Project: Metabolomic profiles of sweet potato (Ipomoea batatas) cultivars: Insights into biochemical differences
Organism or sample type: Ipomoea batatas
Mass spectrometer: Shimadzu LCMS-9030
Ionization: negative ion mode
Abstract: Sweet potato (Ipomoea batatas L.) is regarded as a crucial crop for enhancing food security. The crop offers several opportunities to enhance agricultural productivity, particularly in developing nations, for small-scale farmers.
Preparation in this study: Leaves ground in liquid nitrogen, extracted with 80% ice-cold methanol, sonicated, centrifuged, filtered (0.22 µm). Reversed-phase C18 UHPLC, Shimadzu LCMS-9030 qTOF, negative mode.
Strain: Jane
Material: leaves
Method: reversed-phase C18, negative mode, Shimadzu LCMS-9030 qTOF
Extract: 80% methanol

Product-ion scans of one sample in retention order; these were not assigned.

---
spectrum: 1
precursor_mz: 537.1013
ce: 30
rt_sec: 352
mz: [375.0698]
intensity: [100]

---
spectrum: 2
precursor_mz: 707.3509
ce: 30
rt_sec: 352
mz: [397.1362, 415.1471, 263.2034]
intensity: [100, 48, 47]

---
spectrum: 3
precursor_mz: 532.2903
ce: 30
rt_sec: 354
mz: [364.2828, 249.1878, 250.1917]
intensity: [100, 64, 61]

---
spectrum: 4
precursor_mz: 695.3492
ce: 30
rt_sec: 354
mz: [397.1343, 251.2103, 415.1434]
intensity: [100, 40, 37]

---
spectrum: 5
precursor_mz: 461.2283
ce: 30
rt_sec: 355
mz: [293.2140]
intensity: [100]

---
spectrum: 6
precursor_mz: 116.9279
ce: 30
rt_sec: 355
mz: [100.9230]
intensity: [100]

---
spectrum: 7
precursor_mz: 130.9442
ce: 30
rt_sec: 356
mz: [100.9337]
intensity: [100]

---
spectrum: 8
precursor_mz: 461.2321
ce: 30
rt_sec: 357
mz: [293.2122]
intensity: [100]

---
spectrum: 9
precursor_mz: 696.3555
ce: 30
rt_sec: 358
mz: [397.1351]
intensity: [100]

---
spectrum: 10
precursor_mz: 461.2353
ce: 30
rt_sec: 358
mz: [293.2126]
intensity: [100]

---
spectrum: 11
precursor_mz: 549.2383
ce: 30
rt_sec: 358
mz: [549.2391, 225.0060, 223.5268]
intensity: [100, 33, 8]

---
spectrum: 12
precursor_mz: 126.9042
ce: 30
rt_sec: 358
mz: [126.9038]
intensity: [100]

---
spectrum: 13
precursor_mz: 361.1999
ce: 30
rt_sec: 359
mz: [229.2734]
intensity: [100]

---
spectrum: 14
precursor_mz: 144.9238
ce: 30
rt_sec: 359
mz: [100.9328]
intensity: [100]

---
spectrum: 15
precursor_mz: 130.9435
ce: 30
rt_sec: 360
mz: [100.9326]
intensity: [100]

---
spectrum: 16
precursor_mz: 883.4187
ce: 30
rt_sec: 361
mz: [559.1890, 837.4109]
intensity: [100, 39]

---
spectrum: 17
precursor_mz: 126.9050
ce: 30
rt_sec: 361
mz: [126.9052]
intensity: [100]

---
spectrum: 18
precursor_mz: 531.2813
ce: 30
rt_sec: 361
mz: [249.1862, 253.0938]
intensity: [100, 18]

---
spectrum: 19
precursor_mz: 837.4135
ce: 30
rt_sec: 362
mz: [559.1893]
intensity: [100]

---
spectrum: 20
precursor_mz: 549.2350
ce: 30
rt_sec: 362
mz: [549.2374, 225.0080]
intensity: [100, 37]

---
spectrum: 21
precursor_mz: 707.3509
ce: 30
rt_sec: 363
mz: [397.1372, 263.2010, 415.1470, 179.0560]
intensity: [100, 54, 44, 10]

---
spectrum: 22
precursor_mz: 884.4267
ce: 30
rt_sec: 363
mz: [560.1934, 559.1909, 838.4156, 179.0540, 578.1973]
intensity: [100, 99, 69, 44, 42]

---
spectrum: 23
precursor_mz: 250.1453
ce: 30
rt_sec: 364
mz: [250.1449]
intensity: [100]

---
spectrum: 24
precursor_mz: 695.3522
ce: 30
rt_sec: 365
mz: [397.1357, 251.2013, 415.1528]
intensity: [100, 38, 24]

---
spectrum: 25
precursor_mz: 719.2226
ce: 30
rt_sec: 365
mz: [397.1355, 275.2015, 415.1480, 614.2031, 235.0824, 101.0244, 179.0578, 305.0898, 287.0752, 275.7067, 204.8985, 412.1337]
intensity: [100, 48, 34, 16, 13, 11, 7, 6, 5, 5, 5, 3]

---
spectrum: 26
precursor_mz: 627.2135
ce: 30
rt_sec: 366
mz: [627.2153, 551.1989]
intensity: [100, 95]

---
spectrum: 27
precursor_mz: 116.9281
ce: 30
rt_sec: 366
mz: [100.9255]
intensity: [100]

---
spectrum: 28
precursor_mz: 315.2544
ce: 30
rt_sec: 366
mz: [315.2559]
intensity: [100]

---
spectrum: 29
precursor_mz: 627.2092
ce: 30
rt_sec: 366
mz: [551.1936, 627.2113, 423.8147, 551.4437]
intensity: [100, 71, 22, 18]

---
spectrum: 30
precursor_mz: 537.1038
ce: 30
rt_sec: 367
mz: [375.0690]
intensity: [100]
